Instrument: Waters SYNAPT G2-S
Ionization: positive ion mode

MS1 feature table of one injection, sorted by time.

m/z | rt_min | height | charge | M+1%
402.409 | 21.88 | 2.0e2 | - | -
274.975 | 21.88 | 1.8e2 | - | -
802.250 | 21.88 | 1.6e2 | - | -
712.210 | 21.88 | 1.5e2 | - | -
296.959 | 21.88 | 1.5e2 | - | -
102.968 | 21.90 | 3.7e2 | - | -
413.266 | 21.90 | 1.6e2 | - | -
310.200 | 21.90 | 1.5e2 | - | -
760.208 | 21.92 | 3.4e2 | - | -
262.979 | 21.92 | 3.0e2 | - | -
612.181 | 21.92 | 2.9e2 | - | -
129.102 | 21.92 | 2.7e2 | - | -
156.966 | 21.92 | 2.0e2 | - | -
229.006 | 21.92 | 1.6e2 | - | -
423.196 | 21.92 | 1.5e2 | - | -
658.509 | 21.92 | 1.4e2 | - | -
301.023 | 21.93 | 2.6e2 | - | -
181.170 | 21.93 | 2.5e2 | - | -
230.247 | 21.93 | 2.1e2 | - | -
103.005 | 21.93 | 2.1e2 | - | -
436.942 | 21.93 | 1.9e2 | - | -
213.112 | 21.95 | 2.4e2 | - | -
199.179 | 21.95 | 2.1e2 | - | -
323.990 | 21.97 | 3.4e2 | - | -
550.621 | 21.97 | 2.8e2 | - | -
663.454 | 21.97 | 1.6e2 | - | -
233.076 | 21.97 | 1.5e2 | - | -
143.038 | 21.98 | 3.1e2 | - | -
100.971 | 21.98 | 2.7e2 | - | -
715.161 | 21.98 | 1.8e2 | - | -
273.168 | 21.98 | 1.6e2 | - | -
360.951 | 21.98 | 1.5e2 | - | -
230.140 | 22.00 | 4.2e2 | - | -
170.129 | 22.00 | 3.0e2 | - | -
340.988 | 22.00 | 2.7e2 | - | -
637.464 | 22.00 | 1.8e2 | - | -
200.988 | 22.00 | 1.7e2 | - | -
167.155 | 22.00 | 1.5e2 | - | -
244.978 | 22.00 | 1.4e2 | - | -
356.968 | 22.00 | 1.4e2 | - | -
324.986 | 22.02 | 3.1e2 | - | -
241.272 | 22.02 | 2.8e2 | - | -
141.052 | 22.02 | 2.1e2 | - | -
368.423 | 22.02 | 2.0e2 | - | -
240.002 | 22.02 | 2.0e2 | - | -
268.033 | 22.02 | 1.9e2 | - | -
148.087 | 22.02 | 1.8e2 | - | -
100.980 | 22.02 | 1.7e2 | - | -
226.021 | 22.02 | 1.6e2 | - | -
400.976 | 22.02 | 1.5e2 | - | -
384.000 | 22.04 | 2.2e2 | - | -
242.284 | 22.04 | 1.5e2 | - | -
480.980 | 22.06 | 3.1e2 | - | -
209.153 | 22.06 | 2.2e2 | - | -
267.037 | 22.06 | 2.1e2 | - | -
158.997 | 22.06 | 1.6e2 | - | -
359.243 | 22.08 | 2.8e2 | - | -
145.027 | 22.08 | 2.7e2 | - | -
465.000 | 22.08 | 2.4e2 | - | -
335.341 | 22.08 | 2.0e2 | - | -
166.097 | 22.08 | 2.0e2 | - | -
336.194 | 22.08 | 1.8e2 | - | -
753.240 | 22.08 | 1.5e2 | - | -
762.219 | 22.10 | 2.5e2 | - | -
480.975 | 22.12 | 2.1e2 | - | -
687.206 | 22.12 | 2.1e2 | - | -
278.957 | 22.12 | 1.9e2 | - | -
209.172 | 22.12 | 1.8e2 | - | -
802.242 | 22.13 | 1.8e2 | - | -
184.995 | 22.13 | 1.7e2 | - | -
404.993 | 22.17 | 2.7e2 | - | -
260.958 | 22.17 | 2.5e2 | - | -
413.266 | 22.17 | 2.1e2 | - | -
623.452 | 22.17 | 1.8e2 | - | -
779.147 | 22.17 | 1.6e2 | - | -
423.198 | 22.17 | 1.5e2 | - | -
257.967 | 22.18 | 3.1e2 | - | -
101.020 | 22.18 | 2.3e2 | - | -
280.978 | 22.18 | 1.7e2 | - | -
715.156 | 22.18 | 1.6e2 | - | -
526.431 | 22.18 | 1.4e2 | - | -
269.301 | 22.20 | 1.6e2 | - | -
570.595 | 22.20 | 1.6e2 | - | -
615.453 | 22.22 | 1.6e2 | - | -
300.024 | 22.24 | 1.5e2 | - | -
360.958 | 22.24 | 1.4e2 | - | -
103.075 | 22.25 | 2.7e2 | - | -
800.253 | 22.25 | 2.5e2 | - | -
187.125 | 22.25 | 2.2e2 | - | -
355.069 | 22.27 | 1.9e2 | - | -
161.041 | 22.27 | 1.5e2 | - | -
459.467 | 22.29 | 2.3e2 | - | -
346.308 | 22.29 | 1.5e2 | - | -
273.167 | 22.30 | 2.2e2 | - | -
465.003 | 22.30 | 1.6e2 | - | -
760.210 | 22.33 | 4.5e2 | - | -
354.284 | 22.33 | 3.7e2 | - | -
309.009 | 22.33 | 2.6e2 | - | -
612.185 | 22.33 | 2.3e2 | - | -
687.190 | 22.33 | 1.9e2 | - | -
126.029 | 22.33 | 1.8e2 | - | -
570.454 | 22.33 | 1.4e2 | - | -
800.241 | 22.35 | 2.9e2 | - | -
414.957 | 22.35 | 2.0e2 | - | -
375.213 | 22.37 | 2.8e2 | - | -
308.015 | 22.37 | 2.2e2 | - | -
228.008 | 22.37 | 2.0e2 | - | -
496.954 | 22.37 | 1.4e2 | - | -
125.107 | 22.38 | 1.4e2 | - | -
611.185 | 22.40 | 2.9e2 | - | -
156.965 | 22.40 | 1.8e2 | - | -
731.136 | 22.42 | 1.8e2 | - | -
663.453 | 22.42 | 1.5e2 | - | -
262.979 | 22.44 | 4.4e2 | - | -
551.628 | 22.44 | 2.7e2 | - | -
356.965 | 22.44 | 2.0e2 | - | -
174.089 | 22.44 | 1.8e2 | - | -
240.004 | 22.44 | 1.6e2 | - | -
182.190 | 22.45 | 4.5e2 | - | -
286.041 | 22.45 | 4.3e2 | - | -
323.992 | 22.45 | 3.3e2 | - | -
102.009 | 22.45 | 2.0e2 | - | -
244.980 | 22.45 | 2.0e2 | - | -
247.003 | 22.47 | 3.7e2 | - | -
285.048 | 22.47 | 2.8e2 | - | -
149.023 | 22.47 | 2.8e2 | - | -
324.990 | 22.47 | 2.3e2 | - | -
688.197 | 22.47 | 2.1e2 | - | -
611.186 | 22.49 | 3.0e2 | - | -
258.278 | 22.49 | 2.5e2 | - | -
241.001 | 22.49 | 2.0e2 | - | -
429.240 | 22.49 | 1.8e2 | - | -
383.999 | 22.49 | 1.6e2 | - | -
687.210 | 22.49 | 1.6e2 | - | -
143.037 | 22.50 | 3.7e2 | - | -
710.194 | 22.50 | 3.2e2 | - | -
143.018 | 22.50 | 3.0e2 | - | -
183.000 | 22.50 | 2.9e2 | - | -
171.150 | 22.50 | 2.8e2 | - | -
224.025 | 22.50 | 2.3e2 | - | -
802.242 | 22.50 | 1.8e2 | - | -
271.166 | 22.50 | 1.5e2 | - | -
363.371 | 22.50 | 1.5e2 | - | -
348.326 | 22.52 | 4.0e2 | - | -
359.239 | 22.52 | 3.2e2 | - | -
384.996 | 22.52 | 1.4e2 | - | -
753.229 | 22.54 | 1.6e2 | - | -
801.240 | 22.56 | 3.2e2 | - | -
612.188 | 22.56 | 2.2e2 | - | -
326.377 | 22.57 | 3.3e2 | - | -
399.250 | 22.57 | 2.3e2 | - | -
570.452 | 22.57 | 1.5e2 | - | -
368.022 | 22.57 | 1.5e2 | - | -
615.453 | 22.57 | 1.5e2 | - | -
300.990 | 22.57 | 1.4e2 | - | -
323.989 | 22.60 | 3.0e2 | - | -
116.986 | 22.60 | 2.2e2 | - | -
516.536 | 22.60 | 2.1e2 | - | -
658.509 | 22.60 | 1.5e2 | - | -
287.041 | 22.62 | 2.5e2 | - | -
570.595 | 22.62 | 2.3e2 | - | -
280.096 | 22.62 | 2.2e2 | - | -
413.264 | 22.64 | 2.1e2 | - | -
694.181 | 22.64 | 2.0e2 | - | -
173.078 | 22.64 | 1.8e2 | - | -
301.016 | 22.65 | 2.6e2 | - | -
312.192 | 22.65 | 2.4e2 | - | -
389.015 | 22.65 | 1.5e2 | - | -
480.979 | 22.67 | 2.2e2 | - | -
309.012 | 22.67 | 1.7e2 | - | -
715.159 | 22.67 | 1.6e2 | - | -
198.975 | 22.69 | 3.9e2 | - | -
693.177 | 22.69 | 3.8e2 | - | -
356.965 | 22.69 | 1.8e2 | - | -
762.213 | 22.69 | 1.7e2 | - | -
376.356 | 22.69 | 1.6e2 | - | -
230.136 | 22.70 | 1.9e2 | - | -
228.007 | 22.70 | 1.5e2 | - | -
217.104 | 22.72 | 3.6e2 | - | -
284.048 | 22.74 | 4.2e2 | - | -
801.248 | 22.74 | 3.7e2 | - | -
799.234 | 22.74 | 2.3e2 | - | -
344.983 | 22.76 | 1.5e2 | - | -
465.000 | 22.77 | 2.3e2 | - | -
100.024 | 22.77 | 1.7e2 | - | -
224.025 | 22.77 | 1.4e2 | - | -
324.985 | 22.79 | 2.8e2 | - | -
762.223 | 22.79 | 1.9e2 | - | -
160.045 | 22.79 | 1.6e2 | - | -
536.164 | 22.81 | 2.3e2 | - | -
286.338 | 22.81 | 2.3e2 | - | -
367.018 | 22.81 | 1.8e2 | - | -
335.342 | 22.81 | 1.8e2 | - | -
156.966 | 22.81 | 1.6e2 | - | -
212.237 | 22.82 | 4.2e2 | - | -
693.182 | 22.82 | 3.8e2 | - | -
326.380 | 22.82 | 3.2e2 | - | -
143.018 | 22.82 | 2.8e2 | - | -
257.968 | 22.82 | 2.1e2 | - | -
611.184 | 22.84 | 3.7e2 | - | -
404.991 | 22.84 | 3.3e2 | - | -
260.956 | 22.84 | 2.1e2 | - | -
287.044 | 22.84 | 1.6e2 | - | -
278.953 | 22.84 | 1.4e2 | - | -
800.254 | 22.87 | 3.1e2 | - | -
420.972 | 22.87 | 2.4e2 | - | -
612.188 | 22.90 | 2.3e2 | - | -
761.226 | 22.92 | 4.3e2 | - | -
398.978 | 22.92 | 3.1e2 | - | -
752.228 | 22.92 | 2.2e2 | - | -
759.230 | 22.94 | 3.9e2 | - | -
309.009 | 22.94 | 1.8e2 | - | -
286.043 | 22.96 | 2.8e2 | - | -
355.070 | 22.97 | 2.1e2 | - | -
681.487 | 22.97 | 1.7e2 | - | -
226.021 | 22.97 | 1.6e2 | - | -
209.173 | 22.99 | 1.7e2 | - | -
460.477 | 22.99 | 1.6e2 | - | -
280.096 | 23.01 | 2.1e2 | - | -
663.453 | 23.01 | 1.6e2 | - | -
359.241 | 23.04 | 3.5e2 | - | -
344.981 | 23.04 | 1.9e2 | - | -
173.079 | 23.06 | 1.9e2 | - | -
800.245 | 23.08 | 3.3e2 | - | -
348.324 | 23.08 | 2.7e2 | - | -
287.039 | 23.08 | 1.7e2 | - | -
308.013 | 23.09 | 2.7e2 | - | -
799.255 | 23.11 | 2.9e2 | - | -
359.237 | 23.11 | 2.3e2 | - | -
779.152 | 23.14 | 1.7e2 | - | -
258.994 | 23.14 | 1.6e2 | - | -
551.629 | 23.16 | 2.3e2 | - | -
226.182 | 23.16 | 2.0e2 | - | -
368.422 | 23.16 | 1.9e2 | - | -
230.248 | 23.17 | 1.9e2 | - | -
832.220 | 23.17 | 1.8e2 | - | -
102.009 | 23.17 | 1.6e2 | - | -
802.244 | 23.17 | 1.4e2 | 1 | 73
715.161 | 23.19 | 1.9e2 | - | -
224.025 | 23.19 | 1.9e2 | - | -
280.978 | 23.19 | 1.7e2 | - | -
214.954 | 23.21 | 3.4e2 | - | -
761.222 | 23.21 | 3.2e2 | 1 | 53
199.180 | 23.21 | 3.1e2 | - | -
158.997 | 23.21 | 1.7e2 | - | -
686.208 | 23.23 | 3.7e2 | - | -
382.993 | 23.23 | 2.3e2 | - | -
637.464 | 23.23 | 1.7e2 | - | -
536.165 | 23.24 | 2.5e2 | - | -
213.113 | 23.24 | 2.0e2 | - | -
761.216 | 23.26 | 4.9e2 | - | -
752.240 | 23.26 | 2.4e2 | - | -
243.019 | 23.26 | 2.1e2 | - | -
226.180 | 23.28 | 2.7e2 | - | -
753.236 | 23.28 | 2.2e2 | - | -
242.994 | 23.28 | 1.7e2 | - | -
429.239 | 23.29 | 1.4e2 | - | -
800.244 | 23.33 | 3.6e2 | - | -
688.195 | 23.33 | 2.3e2 | - | -
360.956 | 23.33 | 2.1e2 | - | -
100.025 | 23.33 | 1.9e2 | - | -
324.985 | 23.33 | 1.7e2 | - | -
180.977 | 23.36 | 3.2e2 | - | -
286.044 | 23.36 | 2.8e2 | - | -
614.480 | 23.38 | 1.9e2 | - | -
799.243 | 23.41 | 4.7e2 | - | -
309.009 | 23.41 | 1.8e2 | - | -
663.456 | 23.41 | 1.7e2 | - | -
209.173 | 23.41 | 1.4e2 | - | -
225.161 | 23.41 | 1.4e2 | - | -
139.123 | 23.43 | 2.0e2 | - | -
693.185 | 23.43 | 1.9e2 | - | -
344.984 | 23.43 | 1.8e2 | - | -
465.001 | 23.43 | 1.4e2 | - | -
230.139 | 23.44 | 3.7e2 | - | -
404.991 | 23.44 | 3.4e2 | - | -
166.097 | 23.44 | 1.5e2 | - | -
279.281 | 23.44 | 1.4e2 | - | -
266.035 | 23.46 | 3.2e2 | - | -
247.167 | 23.46 | 2.8e2 | - | -
323.993 | 23.46 | 2.2e2 | - | -
209.154 | 23.46 | 2.0e2 | - | -
302.020 | 23.46 | 1.6e2 | - | -
280.096 | 23.48 | 2.1e2 | - | -
273.165 | 23.48 | 1.8e2 | - | -
551.625 | 23.48 | 1.6e2 | - | -
160.045 | 23.48 | 1.5e2 | - | -
460.478 | 23.48 | 1.5e2 | - | -
346.311 | 23.49 | 1.9e2 | - | -
101.019 | 23.49 | 1.8e2 | - | -
260.956 | 23.49 | 1.8e2 | - | -
181.169 | 23.51 | 2.2e2 | - | -
103.005 | 23.51 | 1.6e2 | - | -
423.194 | 23.51 | 1.5e2 | - | -
399.249 | 23.53 | 3.2e2 | - | -
165.113 | 23.53 | 3.1e2 | - | -
200.971 | 23.53 | 1.6e2 | - | -
240.002 | 23.53 | 1.4e2 | - | -
348.326 | 23.55 | 2.4e2 | - | -
269.303 | 23.55 | 1.7e2 | - | -
537.163 | 23.55 | 1.4e2 | - | -
711.209 | 23.56 | 4.2e2 | - | -
209.172 | 23.56 | 2.0e2 | - | -
693.179 | 23.58 | 4.2e2 | - | -
420.969 | 23.58 | 2.9e2 | - | -
194.154 | 23.60 | 4.2e2 | - | -
266.036 | 23.60 | 3.1e2 | - | -
413.264 | 23.60 | 1.9e2 | - | -
301.016 | 23.60 | 1.8e2 | - | -
423.196 | 23.60 | 1.7e2 | - | -
836.231 | 23.60 | 1.6e2 | - | -
100.971 | 23.60 | 1.5e2 | - | -
402.408 | 23.60 | 1.4e2 | - | -
760.228 | 23.63 | 4.6e2 | - | -
143.038 | 23.63 | 4.1e2 | - | -
212.237 | 23.63 | 3.9e2 | - | -
681.990 | 23.65 | 1.9e2 | - | -
214.957 | 23.65 | 1.7e2 | - | -
542.567 | 23.65 | 1.5e2 | - | -
336.192 | 23.65 | 1.4e2 | - | -
243.018 | 23.68 | 3.0e2 | - | -
247.003 | 23.68 | 2.4e2 | - | -
306.304 | 23.68 | 2.2e2 | - | -
324.988 | 23.68 | 1.5e2 | - | -
195.186 | 23.68 | 1.5e2 | - | -
388.393 | 23.69 | 3.1e2 | - | -
258.997 | 23.69 | 2.9e2 | - | -
836.238 | 23.69 | 1.7e2 | - | -
761.224 | 23.71 | 3.4e2 | - | -
550.622 | 23.71 | 2.8e2 | - | -
271.165 | 23.71 | 2.1e2 | - | -
262.979 | 23.73 | 3.9e2 | - | -
169.133 | 23.73 | 3.5e2 | - | -
389.395 | 23.73 | 1.8e2 | - | -
182.190 | 23.75 | 4.5e2 | - | -
171.148 | 23.75 | 4.0e2 | - | -
306.306 | 23.75 | 3.8e2 | - | -
551.632 | 23.75 | 2.7e2 | - | -
402.411 | 23.75 | 2.3e2 | - | -
420.966 | 23.75 | 2.2e2 | - | -
301.019 | 23.76 | 3.0e2 | - | -
686.188 | 23.76 | 2.6e2 | - | -
286.038 | 23.76 | 1.6e2 | - | -
613.179 | 23.76 | 1.5e2 | - | -
659.479 | 23.76 | 1.4e2 | - | -
688.192 | 23.78 | 1.8e2 | - | -
480.978 | 23.80 | 2.3e2 | - | -
102.009 | 23.80 | 1.9e2 | - | -
401.215 | 23.80 | 1.8e2 | - | -
133.063 | 23.81 | 3.5e2 | - | -
800.247 | 23.81 | 3.4e2 | - | -
344.984 | 23.81 | 1.9e2 | - | -
209.174 | 23.81 | 1.9e2 | - | -
413.264 | 23.83 | 2.1e2 | - | -
336.194 | 23.83 | 1.4e2 | - | -
752.224 | 23.85 | 3.0e2 | - | -
335.339 | 23.85 | 2.3e2 | - | -
802.241 | 23.85 | 2.0e2 | - | -
103.006 | 23.85 | 2.0e2 | - | -
703.504 | 23.85 | 1.7e2 | - | -
348.323 | 23.87 | 2.4e2 | - | -
414.950 | 23.87 | 1.8e2 | - | -
278.948 | 23.87 | 1.5e2 | - | -
180.978 | 23.88 | 2.4e2 | - | -
423.198 | 23.90 | 2.2e2 | - | -
570.458 | 23.90 | 1.5e2 | - | -
170.095 | 23.92 | 1.5e2 | - | -
612.187 | 23.95 | 1.8e2 | - | -
355.070 | 23.95 | 1.5e2 | - | -
194.116 | 23.95 | 1.5e2 | - | -
360.958 | 23.95 | 1.5e2 | - | -
835.237 | 23.96 | 3.6e2 | - | -
687.196 | 23.96 | 3.3e2 | - | -
129.102 | 23.96 | 2.3e2 | - | -
213.113 | 23.96 | 2.2e2 | - | -
801.245 | 23.98 | 3.3e2 | - | -
286.042 | 23.98 | 3.0e2 | - | -
536.164 | 23.98 | 2.3e2 | - | -
213.115 | 23.98 | 1.4e2 | - | -
286.337 | 24.01 | 1.7e2 | - | -
156.964 | 24.01 | 1.6e2 | - | -
368.426 | 24.01 | 1.5e2 | - | -
613.183 | 24.01 | 1.4e2 | - | -
611.171 | 24.01 | 1.4e2 | - | -
287.038 | 24.03 | 3.2e2 | - | -
308.014 | 24.03 | 1.7e2 | - | -
382.992 | 24.03 | 1.6e2 | - | -
761.217 | 24.05 | 4.4e2 | - | -
170.128 | 24.05 | 4.0e2 | - | -
258.278 | 24.05 | 2.6e2 | - | -
199.180 | 24.05 | 2.2e2 | - | -
181.169 | 24.05 | 2.1e2 | - | -
404.986 | 24.05 | 1.9e2 | - | -
273.167 | 24.05 | 1.8e2 | - | -
688.203 | 24.05 | 1.5e2 | - | -
799.245 | 24.07 | 4.8e2 | - | -
258.997 | 24.07 | 1.8e2 | - | -
309.009 | 24.07 | 1.8e2 | - | -
266.032 | 24.07 | 1.5e2 | - | -
209.172 | 24.08 | 2.5e2 | - | -
